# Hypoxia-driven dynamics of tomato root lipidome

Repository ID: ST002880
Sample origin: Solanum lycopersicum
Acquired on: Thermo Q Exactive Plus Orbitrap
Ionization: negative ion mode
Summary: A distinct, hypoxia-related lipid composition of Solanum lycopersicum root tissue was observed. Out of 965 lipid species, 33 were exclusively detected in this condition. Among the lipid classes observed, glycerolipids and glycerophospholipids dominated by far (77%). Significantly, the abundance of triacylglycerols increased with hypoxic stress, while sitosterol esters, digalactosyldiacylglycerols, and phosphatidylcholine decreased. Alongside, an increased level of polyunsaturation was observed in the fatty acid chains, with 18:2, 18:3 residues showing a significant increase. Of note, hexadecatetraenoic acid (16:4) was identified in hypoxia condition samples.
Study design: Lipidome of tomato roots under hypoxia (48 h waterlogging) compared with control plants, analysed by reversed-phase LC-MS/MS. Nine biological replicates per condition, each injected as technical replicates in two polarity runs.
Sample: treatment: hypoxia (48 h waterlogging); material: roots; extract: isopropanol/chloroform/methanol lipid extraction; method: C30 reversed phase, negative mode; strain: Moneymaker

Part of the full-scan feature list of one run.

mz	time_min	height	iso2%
248.9601	16.76	2.5e5	-
197.9624	16.76	7.5e4	-
145.0494	16.77	2.0e5	-
113.0227	16.80	2.0e5	-
127.0386	16.81	6.2e4	-
112.9800	16.82	1.6e5	-
991.6573	16.82	1.2e5	-
722.5552	16.84	1.4e5	10
654.5678	16.84	7.6e4	-
113.0233	16.85	1.7e5	-
756.5547	16.86	1.0e5	-
134.8935	16.90	4.7e5	-
200.8581	16.91	1.8e5	-
929.6372	16.91	8.2e4	-
749.4996	16.91	7.2e4	-
256.9061	16.93	5.8e4	-
222.8776	16.95	3.7e5	-
861.6501	16.95	3.3e5	-
113.9248	16.95	3.2e5	-
133.9223	16.95	2.7e5	-
136.8903	16.95	2.4e5	-
220.8769	16.95	2.4e5	-
974.6237	16.95	2.3e5	26
928.6343	16.95	1.6e5	-
224.8797	16.95	1.6e5	-
100.9245	16.95	1.6e5	-
218.8773	16.95	1.3e5	-
259.9005	16.95	1.2e5	-
112.9457	16.95	1.2e5	-
104.1722	16.95	1.0e5	-
135.8935	16.95	9.2e4	-
681.5118	16.95	8.9e4	-
148.9176	16.95	7.0e4	-
104.2836	16.95	6.8e4	-
216.8790	16.96	2.1e5	-
221.8782	16.96	1.3e5	-
187.8879	16.96	7.4e4	-
188.8869	16.96	7.3e4	-
637.5046	16.96	6.7e4	-
212.8490	16.96	6.6e4	-
849.5882	16.98	7.9e4	-
112.9800	17.03	1.4e5	-
862.6531	17.06	1.1e5	-
714.5069	17.08	2.9e5	15
103.6324	17.09	7.2e4	-
112.9449	17.11	1.6e5	-
841.5790	17.17	2.8e5	-
112.9801	17.17	1.6e5	-
113.0229	17.19	2.1e5	-
112.9801	17.19	1.7e5	-
158.9896	17.19	1.0e5	-
113.0235	17.22	1.6e5	-
870.6225	17.22	7.0e4	-
958.6903	17.23	1.4e5	-
303.8983	17.25	7.2e4	-
333.8558	17.25	6.4e4	-
133.9223	17.26	2.6e5	-
257.9083	17.26	6.1e4	-
160.9344	17.26	6.0e4	-
334.8545	17.26	5.6e4	-
113.9248	17.29	3.4e5	-
113.0235	17.29	1.4e5	-
336.8556	17.29	8.2e4	54
159.8928	17.29	6.7e4	-
112.9457	17.30	1.8e5	-
499.3792	17.30	7.3e4	-
461.4000	17.32	3.9e5	6
127.0387	17.32	5.8e4	-
575.3926	17.33	1.0e5	-
112.9802	17.33	1.8e5	-
173.9252	17.33	6.7e4	-
782.5702	17.37	6.3e4	28
113.0226	17.37	1.9e5	-
112.9804	17.37	1.8e5	-
859.6262	17.39	4.3e5	-
744.5550	17.39	4.2e5	11
149.9357	17.39	3.1e5	-
828.5759	17.39	2.8e5	18
112.9801	17.40	1.8e5	-
515.4466	17.44	2.1e5	-
860.6292	17.45	1.4e5	-
113.0236	17.45	1.4e5	-
248.9601	17.47	2.8e5	-
112.9444	17.47	1.4e5	-
146.9222	17.48	9.6e4	-
294.9502	17.51	6.8e4	-
112.9458	17.53	1.6e5	-
197.9624	17.53	6.9e4	-
871.6301	17.53	6.6e4	34
844.6517	17.55	1.7e5	-
846.6226	17.55	1.3e5	-
113.0224	17.57	1.9e5	-
134.8937	17.58	2.7e5	-
113.0235	17.58	2.0e5	-
609.5575	17.61	1.1e5	-
133.9223	17.63	2.6e5	-
210.9157	17.63	8.7e4	-
723.5346	17.63	6.2e4	-
677.5444	17.63	5.6e4	-
117.9349	17.64	4.8e5	-
765.5285	17.64	3.7e5	-
113.0232	17.64	1.9e5	-
199.8503	17.64	5.9e4	-
259.9005	17.66	1.3e5	-
874.6624	17.68	2.2e5	19
112.9801	17.68	1.7e5	-
112.9458	17.68	1.7e5	-
811.5188	17.68	8.7e4	27
256.9061	17.68	6.9e4	-
303.8984	17.68	6.5e4	-
127.0386	17.68	6.2e4	-
342.8549	17.70	7.2e4	-
200.8581	17.72	2.3e5	-
113.0233	17.72	1.8e5	-
341.8572	17.72	7.0e4	-
649.5199	17.72	5.6e4	-
782.5704	17.76	2.4e5	15
113.0222	17.76	1.4e5	-
136.8903	17.76	2.0e5	-
112.9804	17.76	1.6e5	-
135.8935	17.76	8.6e4	-
212.8489	17.80	5.9e4	-
728.5225	17.80	5.7e4	-
946.6904	17.82	2.3e5	-
112.9457	17.82	1.7e5	-
112.9801	17.85	1.7e5	-
529.4623	17.86	2.3e5	10
849.5883	17.86	7.5e4	19
158.9673	17.86	5.6e4	-
842.6361	17.87	4.6e5	17
113.0228	17.87	2.2e5	-
117.9176	17.87	1.9e5	-
796.5863	17.87	8.5e4	17
956.6134	17.87	7.5e4	-
101.9399	17.87	6.5e4	-
910.6234	17.87	6.3e4	20
112.9443	17.89	1.2e5	-
957.6164	17.90	5.5e4	-
112.9893	17.97	1.1e5	-
112.9455	17.98	1.7e5	-
158.9896	18.02	1.1e5	-
127.0387	18.02	5.8e4	-
157.0495	18.03	6.7e4	-
668.5836	18.05	1.4e5	-
783.5634	18.06	6.2e4	-
112.9800	18.06	1.8e5	-
127.0387	18.07	7.1e4	-
113.0229	18.09	2.2e5	-
736.5709	18.09	1.4e5	-
782.5608	18.09	1.1e5	-
113.9248	18.12	3.6e5	-
117.9176	18.12	2.3e5	-
158.9895	18.15	9.5e4	-
117.9237	18.18	7.1e4	-
142.9277	18.19	3.3e5	-
213.9100	18.19	1.8e5	-
134.9205	18.19	8.0e4	-
872.6368	18.19	6.9e4	-
133.9223	18.20	3.1e5	-
131.9143	18.20	1.5e5	-
118.9351	18.20	9.1e4	-
160.9343	18.20	6.0e4	-
112.9445	18.21	1.6e5	-
130.9276	18.21	1.4e5	-
113.9248	18.22	3.5e5	-
117.9176	18.22	2.3e5	-
101.9322	18.23	2.1e5	-
874.6627	18.23	1.8e5	-
113.0230	18.27	2.0e5	-
854.5912	18.28	2.7e5	-
547.3615	18.28	7.3e4	-
886.6455	18.30	5.6e4	-
113.9248	18.31	3.2e5	-
529.4624	18.31	1.7e5	-
158.9896	18.31	1.0e5	-
113.0232	18.32	2.0e5	-
112.9800	18.33	1.7e5	-
884.6386	18.34	3.1e5	-
652.5866	18.34	9.0e4	-
127.0386	18.34	7.9e4	-
530.4658	18.37	6.8e4	-
829.6049	18.37	5.7e4	-
112.9451	18.40	1.8e5	-
158.9812	18.41	5.9e4	-
133.9222	18.42	2.9e5	-
160.8915	18.42	7.4e4	-
158.9895	18.43	8.5e4	-
127.0387	18.43	5.5e4	-
100.9245	18.47	1.8e5	-
149.9357	18.49	3.2e5	-
133.9223	18.49	2.6e5	-
112.9805	18.49	1.7e5	-
130.9277	18.49	1.3e5	-
113.0227	18.50	2.2e5	-
112.9801	18.50	1.8e5	-
156.8937	18.50	7.0e4	-
112.9459	18.53	1.7e5	-
112.9800	18.58	1.9e5	-
872.6384	18.59	3.4e5	-
158.9896	18.59	1.0e5	-
137.0232	18.59	7.4e4	-
113.0234	18.61	2.0e5	-
133.9223	18.63	2.5e5	-
856.6516	18.63	1.0e5	-
851.6037	18.63	8.9e4	21
874.6451	18.63	6.1e4	-
127.0386	18.63	5.8e4	-
113.0228	18.63	2.1e5	-
112.9801	18.63	2.0e5	-
934.6906	18.68	5.8e4	-
113.0233	18.72	1.7e5	-
113.9248	18.74	3.4e5	-
134.9205	18.74	8.7e4	-
127.0386	18.74	6.4e4	-
158.9811	18.74	5.8e4	-
134.8933	18.76	3.9e5	-
159.8928	18.77	6.4e4	-
212.8489	18.77	6.4e4	-
159.0388	18.77	5.7e4	-
113.0229	18.79	2.2e5	-
127.0387	18.79	5.7e4	-
130.9276	18.80	1.4e5	-
998.7220	18.80	9.5e4	-
784.5861	18.81	2.6e5	16
197.9624	18.81	7.6e4	-
112.9800	18.82	1.9e5	-
112.9446	18.82	1.6e5	-
158.9676	18.82	6.3e4	-
113.0237	18.84	1.0e5	-
294.9501	18.84	6.5e4	-
543.4781	18.85	2.3e5	-
112.9453	18.89	1.8e5	-
158.9895	18.90	9.6e4	-
112.9454	18.92	1.6e5	-
112.9805	18.95	1.8e5	-
113.0227	18.98	2.0e5	-
112.9801	19.00	1.7e5	-
112.9448	19.00	1.6e5	-
158.9896	19.00	9.7e4	-
256.9061	19.01	6.8e4	-
127.0386	19.02	5.9e4	-
334.8545	19.02	8.7e4	-
330.8569	19.02	6.3e4	-
133.9223	19.03	2.7e5	-
333.8558	19.03	8.0e4	-
219.8780	19.05	2.1e5	-
130.9276	19.05	1.1e5	-
335.8558	19.05	5.7e4	-
127.0386	19.06	6.2e4	-
259.9005	19.07	1.3e5	-
336.8555	19.07	1.1e5	46
190.8875	19.07	1.0e5	-
145.0494	19.08	2.3e5	-
860.6384	19.08	1.3e5	20
184.8889	19.09	6.2e4	-
113.0229	19.09	1.9e5	-
112.9801	19.10	1.8e5	-
780.5970	19.10	1.4e5	17
826.5873	19.11	1.2e5	25
712.6097	19.11	1.1e5	12
112.9445	19.12	1.4e5	-
786.5926	19.14	1.4e5	-
103.0386	19.15	1.3e5	-
127.0387	19.19	6.3e4	-
113.9248	19.22	3.1e5	-
960.7060	19.23	1.5e5	21
636.5924	19.25	5.9e4	-
100.9245	19.26	1.8e5	-
112.9447	19.26	1.6e5	-
782.5242	19.26	8.1e4	21
699.5892	19.26	7.0e4	-
544.4815	19.28	2.6e5	-
752.5929	19.28	1.8e5	-
113.0238	19.28	1.4e5	-
158.9812	19.28	5.9e4	-
842.6711	19.28	5.6e4	-
158.9896	19.31	9.6e4	-
127.0387	19.31	5.6e4	-
112.9457	19.31	1.6e5	-
131.9143	19.31	1.5e5	-
136.8903	19.31	1.5e5	-
158.9674	19.31	6.8e4	-
101.9226	19.31	6.7e4	-
135.8935	19.33	6.0e4	-
134.8933	19.34	4.8e5	-
133.9223	19.34	3.2e5	-
102.9304	19.34	7.1e4	-
114.9326	19.35	2.4e5	-
160.9172	19.35	2.1e5	-
113.0228	19.35	2.1e5	-
158.9812	19.35	6.4e4	-
160.9727	19.36	3.2e5	-
112.9802	19.36	1.8e5	-
134.9205	19.36	8.8e4	-
113.9248	19.37	3.9e5	-
737.5937	19.37	1.1e5	-
158.9894	19.37	9.1e4	-
147.9200	19.37	8.1e4	-
783.5992	19.37	7.7e4	-
158.9680	19.37	6.8e4	-
130.9277	19.38	1.4e5	-
547.3614	19.38	7.0e4	-
236.9298	19.38	5.6e4	-
868.6072	19.40	2.4e5	-
768.5968	19.40	9.1e4	13
814.5873	19.40	7.7e4	-
700.6108	19.40	5.9e4	-
113.9248	19.41	3.6e5	-
101.9322	19.41	2.4e5	-
100.9245	19.41	2.0e5	-
118.9255	19.41	1.3e5	-
956.6653	19.41	1.0e5	22
127.0387	19.41	6.2e4	-
879.6352	19.44	1.4e5	20
165.0398	19.44	5.6e4	-
112.9449	19.45	1.6e5	-
158.9090	19.45	5.6e4	-
113.0237	19.47	1.7e5	-
134.8933	19.48	3.6e5	-
112.9457	19.48	1.7e5	-
158.9895	19.48	1.0e5	-
239.0593	19.48	6.7e4	-
898.6545	19.51	1.0e5	-
113.0223	19.51	1.7e5	-
555.4780	19.51	7.7e4	-
853.6196	19.55	8.1e4	26
149.9357	19.56	3.8e5	-
133.9223	19.56	2.9e5	-
780.5972	19.56	2.4e5	15
101.9323	19.56	2.1e5	-
712.6099	19.56	2.0e5	11
826.5872	19.56	1.7e5	21
870.6218	19.56	1.4e5	18
127.0386	19.57	6.1e4	-
112.9458	19.61	1.8e5	-
112.9808	19.61	1.5e5	-
231.9312	19.62	2.1e5	-
773.5897	19.62	8.5e4	-
113.0234	19.63	2.0e5	-
112.9804	19.63	1.7e5	-
772.5862	19.65	1.8e5	-
112.9800	19.67	2.1e5	-
113.0230	19.68	2.2e5	-
810.6015	19.69	6.5e4	-
248.9602	19.75	2.8e5	-
113.0229	19.75	2.2e5	-
685.6138	19.75	6.0e4	-
180.9722	19.76	7.1e4	-
257.9083	19.78	6.4e4	-
117.9349	19.79	3.6e5	-
127.0386	19.79	6.9e4	-
527.4468	19.80	1.9e5	8
113.0233	19.84	2.3e5	-
666.6042	19.84	5.8e4	-
112.9874	19.86	1.8e5	-
872.6831	19.87	2.7e5	17
112.9802	19.87	1.8e5	-
127.0386	19.87	5.9e4	-
113.0226	19.88	2.2e5	-
261.9140	19.88	7.1e4	-
547.3615	19.88	6.6e4	-
149.9357	19.89	3.4e5	-
133.9223	19.89	3.2e5	-
159.9777	19.89	3.1e5	-
160.9727	19.89	2.8e5	-
114.9326	19.89	2.3e5	-
100.9245	19.89	2.1e5	-
867.6353	19.89	1.5e5	11
271.0159	19.89	1.1e5	-
210.9157	19.89	9.9e4	-
145.9255	19.89	8.8e4	-
137.0232	19.89	8.2e4	-
143.0701	19.89	6.5e4	-
101.9322	19.90	2.3e5	-
130.9276	19.90	1.4e5	-
162.8923	19.90	9.3e4	-
160.8915	19.90	9.0e4	-
798.6018	19.90	6.7e4	-
294.9501	19.90	6.5e4	-
158.9675	19.90	5.9e4	-
145.9300	19.92	1.5e5	-
146.9205	19.92	1.3e5	-
228.9053	19.92	1.1e5	-
159.8928	19.92	6.5e4	-
159.0391	19.92	5.6e4	-
142.9277	19.93	3.3e5	-
197.9624	19.93	7.7e4	-
158.9813	19.93	6.0e4	-
113.9248	19.94	4.2e5	-
213.9100	19.94	1.7e5	-
118.9254	19.94	1.5e5	-
118.9351	19.94	8.2e4	-
118.9228	19.97	3.0e5	-
160.9172	19.97	2.0e5	-
112.9802	19.97	1.8e5	-
902.6937	19.98	3.0e5	-
637.5889	19.98	7.4e4	-
127.0386	19.98	5.8e4	-
696.6149	20.00	2.1e5	-
764.6021	20.00	1.9e5	-
